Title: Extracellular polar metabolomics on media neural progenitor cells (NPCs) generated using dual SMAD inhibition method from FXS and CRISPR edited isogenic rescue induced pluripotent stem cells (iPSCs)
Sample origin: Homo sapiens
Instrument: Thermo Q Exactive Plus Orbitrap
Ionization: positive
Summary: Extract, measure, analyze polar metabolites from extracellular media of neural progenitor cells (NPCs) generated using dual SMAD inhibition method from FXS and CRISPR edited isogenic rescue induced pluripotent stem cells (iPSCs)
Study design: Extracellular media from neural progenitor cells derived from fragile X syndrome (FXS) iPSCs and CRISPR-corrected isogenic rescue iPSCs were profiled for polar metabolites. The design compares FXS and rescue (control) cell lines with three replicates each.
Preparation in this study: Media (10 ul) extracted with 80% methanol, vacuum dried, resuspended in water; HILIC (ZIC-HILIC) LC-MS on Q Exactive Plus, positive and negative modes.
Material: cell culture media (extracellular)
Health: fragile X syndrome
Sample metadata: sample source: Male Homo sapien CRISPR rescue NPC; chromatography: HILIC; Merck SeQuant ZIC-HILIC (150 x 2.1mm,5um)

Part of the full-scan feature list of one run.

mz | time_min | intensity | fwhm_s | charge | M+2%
333.151 | 3.24 | 1.2e5 | 53 | - | -
163.086 | 3.24 | 9.6e4 | 40 | - | -
115.050 | 3.24 | 8.8e4 | 20 | - | -
532.296 | 3.24 | 8.7e4 | 17 | - | -
329.200 | 3.24 | 8.2e4 | 13 | - | -
222.116 | 3.24 | 8.0e4 | 30 | - | -
467.300 | 3.24 | 7.1e4 | 14 | - | -
96.045 | 3.26 | 3.3e5 | 28 | - | -
178.115 | 3.26 | 2.8e5 | 14 | - | -
261.073 | 3.26 | 1.3e5 | 103 | - | -
399.027 | 3.26 | 1.3e5 | 18 | - | -
203.139 | 3.26 | 9.8e4 | 27 | - | -
123.099 | 3.26 | 8.5e4 | 16 | - | -
131.081 | 3.26 | 7.8e4 | 36 | - | -
255.243 | 3.26 | 7.4e4 | 11 | - | -
250.987 | 3.26 | 6.4e4 | 10 | - | -
319.115 | 3.29 | 2.6e5 | 81 | - | -
256.175 | 3.29 | 1.8e5 | 43 | - | -
177.112 | 3.29 | 9.5e4 | 14 | - | -
347.110 | 3.29 | 9.3e4 | 44 | - | -
127.039 | 3.29 | 8.1e4 | 16 | - | -
421.146 | 3.29 | 8.0e4 | 18 | - | -
391.136 | 3.29 | 7.8e4 | 26 | - | -
333.094 | 3.29 | 6.9e4 | 10 | - | -
407.131 | 3.29 | 6.9e4 | 20 | - | -
349.125 | 3.31 | 3.3e5 | 67 | - | -
305.099 | 3.31 | 3.0e5 | 60 | - | -
178.131 | 3.31 | 2.9e5 | 46 | - | -
180.129 | 3.31 | 2.8e5 | 36 | - | -
248.077 | 3.31 | 8.1e4 | 47 | - | -
363.104 | 3.31 | 7.4e4 | 11 | - | -
259.115 | 3.31 | 7.3e4 | 24 | - | -
111.044 | 3.31 | 7.3e4 | 26 | - | -
119.085 | 3.31 | 7.0e4 | 18 | - | -
106.053 | 3.31 | 6.5e4 | 21 | - | -
235.913 | 3.33 | 1.1e5 | 13 | - | -
233.914 | 3.33 | 9.9e4 | 23 | - | -
170.064 | 3.33 | 9.6e4 | 31 | - | -
190.050 | 3.33 | 8.5e4 | 21 | - | -
162.076 | 3.33 | 8.4e4 | 34 | - | -
438.181 | 3.33 | 7.3e4 | 11 | - | -
168.077 | 3.33 | 6.5e4 | 20 | - | -
154.053 | 3.33 | 6.3e4 | 11 | - | -
200.237 | 3.33 | 6.1e4 | 23 | - | -
87.044 | 3.36 | 1.8e5 | 127 | - | -
140.070 | 3.36 | 1.2e5 | 77 | - | -
215.103 | 3.36 | 7.0e4 | 23 | - | -
505.304 | 3.36 | 6.2e4 | 10 | - | -
178.129 | 3.38 | 3.0e5 | 34 | - | -
366.160 | 3.38 | 1.4e5 | 86 | - | -
263.096 | 3.38 | 1.3e5 | 19 | - | -
132.065 | 3.38 | 1.2e5 | 156 | - | -
231.063 | 3.38 | 7.0e4 | 9 | - | -
119.049 | 3.41 | 2.3e5 | 59 | - | -
275.089 | 3.41 | 2.3e5 | 79 | - | -
112.076 | 3.41 | 1.4e5 | 23 | - | -
170.117 | 3.41 | 1.1e5 | 36 | - | -
223.107 | 3.41 | 8.0e4 | 30 | - | -
627.298 | 3.41 | 5.5e4 | 14 | - | -
319.160 | 3.43 | 1.9e5 | 26 | - | -
349.183 | 3.43 | 1.3e5 | 90 | - | -
160.076 | 3.43 | 1.2e5 | 50 | - | -
270.154 | 3.43 | 9.6e4 | 79 | - | -
326.243 | 3.43 | 7.9e4 | 17 | - | -
606.369 | 3.43 | 7.8e4 | 13 | - | -
141.121 | 3.43 | 7.3e4 | 33 | - | -
128.082 | 3.43 | 6.6e4 | 13 | - | -
125.038 | 3.43 | 6.6e4 | 16 | - | -
82.066 | 3.43 | 6.6e4 | 17 | - | -
245.099 | 3.43 | 6.5e4 | 11 | - | -
175.096 | 3.45 | 2.1e5 | 93 | - | -
254.159 | 3.45 | 1.9e5 | 81 | - | -
179.119 | 3.45 | 1.7e5 | 49 | - | -
188.092 | 3.45 | 1.5e5 | 41 | - | -
151.061 | 3.45 | 9.3e4 | 43 | - | -
176.875 | 3.45 | 6.3e4 | 13 | - | -
138.091 | 3.45 | 6.1e4 | 11 | - | -
257.113 | 3.45 | 5.8e4 | 6 | - | -
253.128 | 3.48 | 2.0e5 | 103 | - | -
217.104 | 3.48 | 1.9e5 | 92 | - | -
498.239 | 3.48 | 1.2e5 | 93 | - | -
296.170 | 3.48 | 9.9e4 | 102 | - | -
184.108 | 3.48 | 8.8e4 | 29 | - | -
178.133 | 3.50 | 1.9e5 | 62 | - | -
240.143 | 3.50 | 1.1e5 | 109 | - | -
321.298 | 3.50 | 7.3e4 | 17 | - | -
198.112 | 3.52 | 6.9e4 | 10 | - | -
197.103 | 3.52 | 6.7e4 | 14 | - | -
141.051 | 3.52 | 6.3e4 | 20 | - | -
178.107 | 3.55 | 8.5e4 | 11 | - | -
248.170 | 3.55 | 6.3e4 | 23 | - | -
310.114 | 3.55 | 5.7e4 | 20 | - | -
252.109 | 3.57 | 9.9e4 | 17 | - | -
368.424 | 3.57 | 9.6e4 | 85 | - | -
250.987 | 3.57 | 8.2e4 | 7 | - | -
142.123 | 3.57 | 7.1e4 | 13 | - | -
122.086 | 3.57 | 6.2e4 | 27 | - | -
320.294 | 3.60 | 3.4e5 | 24 | - | -
210.079 | 3.60 | 3.0e5 | 14 | - | -
305.157 | 3.60 | 2.4e5 | 77 | - | -
150.077 | 3.60 | 2.0e5 | 37 | - | -
335.110 | 3.60 | 1.9e5 | 116 | - | -
87.056 | 3.60 | 1.3e5 | 37 | - | -
805.417 | 3.60 | 1.1e5 | 29 | - | -
185.128 | 3.60 | 7.5e4 | 17 | - | -
103.956 | 3.60 | 7.3e4 | 23 | - | -
400.243 | 3.62 | 7.0e4 | 20 | - | -
175.108 | 3.62 | 6.6e4 | 11 | - | -
134.081 | 3.64 | 2.4e5 | 29 | - | -
177.139 | 3.64 | 1.2e5 | 56 | - | -
208.108 | 3.64 | 1.1e5 | 16 | - | -
177.112 | 3.64 | 9.9e4 | 55 | - | -
275.110 | 3.64 | 9.8e4 | 54 | - | -
115.050 | 3.64 | 9.6e4 | 10 | - | -
100.022 | 3.64 | 7.8e4 | 7 | - | -
146.137 | 3.64 | 6.6e4 | 7 | - | -
599.267 | 3.64 | 6.5e4 | 14 | - | -
268.111 | 3.64 | 6.1e4 | 11 | - | -
849.443 | 3.64 | 5.5e4 | 14 | - | -
108.045 | 3.67 | 1.1e5 | 133 | - | -
161.071 | 3.67 | 7.3e4 | 10 | - | -
125.079 | 3.67 | 7.3e4 | 13 | - | -
92.058 | 3.67 | 7.1e4 | 19 | - | -
193.097 | 3.69 | 2.2e5 | 22 | - | -
274.054 | 3.69 | 1.2e5 | 14 | - | -
118.091 | 3.69 | 1.0e5 | 27 | - | -
263.081 | 3.69 | 9.5e4 | 119 | - | -
609.388 | 3.69 | 9.1e4 | 13 | - | -
393.208 | 3.69 | 8.2e4 | 21 | - | -
96.064 | 3.69 | 6.6e4 | 14 | - | -
233.078 | 3.72 | 3.6e5 | 117 | - | -
261.130 | 3.72 | 2.5e5 | 118 | - | -
230.140 | 3.72 | 2.3e5 | 125 | - | -
379.136 | 3.72 | 1.9e5 | 29 | - | -
179.064 | 3.72 | 1.8e5 | 140 | - | -
236.035 | 3.72 | 1.8e5 | 75 | - | -
247.057 | 3.72 | 1.5e5 | 86 | - | -
467.188 | 3.72 | 1.3e5 | 93 | - | -
200.184 | 3.72 | 1.2e5 | 149 | - | -
335.130 | 3.72 | 7.5e4 | 14 | - | -
122.043 | 3.72 | 6.4e4 | 9 | - | -
377.145 | 3.74 | 2.0e5 | 23 | - | -
106.065 | 3.74 | 1.3e5 | 20 | - | -
138.055 | 3.74 | 1.1e5 | 156 | - | -
190.050 | 3.74 | 8.9e4 | 9 | - | -
196.077 | 3.74 | 8.3e4 | 9 | - | -
177.095 | 3.74 | 7.9e4 | 70 | - | -
158.173 | 3.74 | 7.9e4 | 20 | - | -
291.084 | 3.76 | 2.1e5 | 123 | - | -
277.199 | 3.76 | 1.7e5 | 183 | - | -
297.154 | 3.76 | 1.5e5 | 109 | - | -
170.063 | 3.76 | 1.3e5 | 17 | - | -
133.076 | 3.76 | 1.1e5 | 60 | - | -
251.185 | 3.76 | 1.1e5 | 56 | - | -
384.222 | 3.76 | 8.2e4 | 24 | - | -
112.112 | 3.76 | 7.0e4 | 16 | - | -
177.066 | 3.76 | 6.3e4 | 14 | - | -
435.164 | 3.76 | 6.0e4 | 16 | - | -
170.058 | 3.79 | 1.6e5 | 9 | - | -
170.011 | 3.79 | 1.1e5 | 13 | - | -
405.199 | 3.79 | 9.4e4 | 90 | - | -
169.134 | 3.79 | 7.7e4 | 16 | - | -
122.060 | 3.79 | 7.3e4 | 43 | - | -
137.046 | 3.81 | 2.9e5 | 32 | - | -
151.061 | 3.81 | 9.6e4 | 102 | - | -
399.127 | 3.81 | 8.0e4 | 14 | - | -
231.063 | 3.81 | 6.3e4 | 19 | - | -
271.074 | 3.83 | 7.5e4 | 7 | - | -
199.054 | 3.83 | 6.8e4 | 13 | - | -
125.082 | 3.86 | 1.6e5 | 123 | - | -
178.114 | 3.86 | 1.5e5 | 22 | - | -
228.232 | 3.86 | 1.4e5 | 163 | - | -
182.048 | 3.86 | 1.1e5 | 26 | - | -
365.206 | 3.86 | 9.7e4 | 62 | - | -
175.144 | 3.86 | 9.3e4 | 47 | - | -
250.987 | 3.86 | 8.0e4 | 29 | - | -
156.065 | 3.86 | 6.0e4 | 27 | - | -
91.055 | 3.88 | 4.5e5 | 9 | - | -
174.112 | 3.88 | 9.4e4 | 146 | - | -
142.106 | 3.91 | 7.4e4 | 22 | - | -
230.248 | 3.93 | 4.3e5 | 34 | 1 | -
219.080 | 3.93 | 1.4e5 | 22 | - | -
209.102 | 3.93 | 1.4e5 | 119 | - | -
118.082 | 3.93 | 1.1e5 | 69 | - | -
169.069 | 3.93 | 8.0e4 | 22 | - | -
212.139 | 3.93 | 6.6e4 | 11 | - | -
128.953 | 3.95 | 2.0e5 | 82 | - | -
192.113 | 3.95 | 9.2e4 | 35 | - | -
281.116 | 3.95 | 8.3e4 | 11 | - | -
696.437 | 3.95 | 7.7e4 | 13 | - | -
145.985 | 3.95 | 7.4e4 | 22 | - | -
550.628 | 3.95 | 6.5e4 | 35 | - | -
154.050 | 3.95 | 5.9e4 | 23 | - | -
284.331 | 3.95 | 5.8e4 | 23 | - | -
324.237 | 3.95 | 5.5e4 | 9 | - | -
234.133 | 3.98 | 1.4e5 | 30 | - | -
138.091 | 3.98 | 6.9e4 | 17 | - | -
137.107 | 3.98 | 6.5e4 | 14 | - | -
319.136 | 3.98 | 5.6e4 | 9 | - | -
232.154 | 4.00 | 3.2e5 | 23 | - | -
